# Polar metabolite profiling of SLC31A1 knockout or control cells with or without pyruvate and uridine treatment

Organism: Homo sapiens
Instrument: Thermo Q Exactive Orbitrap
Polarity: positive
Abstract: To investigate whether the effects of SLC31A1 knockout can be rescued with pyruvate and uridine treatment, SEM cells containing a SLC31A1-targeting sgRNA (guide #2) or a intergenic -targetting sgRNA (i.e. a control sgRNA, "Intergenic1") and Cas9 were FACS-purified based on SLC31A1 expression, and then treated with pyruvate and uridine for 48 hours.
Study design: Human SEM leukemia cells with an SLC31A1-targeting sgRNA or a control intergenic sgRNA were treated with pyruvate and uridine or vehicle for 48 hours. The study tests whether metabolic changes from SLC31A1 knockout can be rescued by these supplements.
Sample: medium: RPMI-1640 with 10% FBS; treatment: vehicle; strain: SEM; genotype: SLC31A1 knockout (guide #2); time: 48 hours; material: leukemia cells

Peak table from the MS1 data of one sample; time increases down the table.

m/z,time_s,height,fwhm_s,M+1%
570.844,1135,5.3e4,31,-
530.829,1135,4.6e4,26,-
286.928,1135,4.0e4,42,-
736.746,1135,3.7e4,26,-
798.744,1135,3.2e4,31,-
714.762,1137,5.3e4,33,-
508.846,1137,4.6e4,31,-
754.777,1137,3.8e4,25,-
279.158,1138,6.5e4,111,-
922.746,1138,3.0e4,23,-
380.873,1140,3.5e5,31,-
446.845,1140,2.2e5,31,-
568.781,1140,1.2e5,36,-
424.863,1140,1.1e5,31,-
486.838,1140,1.0e5,31,-
732.799,1140,5.3e4,31,-
592.827,1140,4.8e4,19,-
548.866,1140,4.5e4,36,-
698.787,1140,3.8e4,19,-
636.790,1140,3.5e4,30,-
838.757,1140,3.1e4,28,-
122.006,1140,3.0e4,45,-
160.016,1140,3.0e4,65,-
632.843,1141,4.1e4,22,-
816.780,1141,4.1e4,31,-
614.806,1141,3.4e4,30,-
716.824,1141,3.3e4,28,-
820.728,1144,3.1e4,37,-
654.826,1146,4.0e4,26,-
175.090,1149,5.2e4,110,-
292.908,1149,3.5e4,75,-
213.098,1155,4.1e4,99,-
244.190,1163,8.9e4,96,16
308.881,1163,4.4e4,48,-
242.910,1171,4.5e4,47,-
446.845,1172,1.3e5,6,-
226.937,1172,5.5e4,72,-
374.852,1172,3.2e4,53,-
163.075,1172,3.1e4,65,-
202.918,1179,5.9e4,49,-
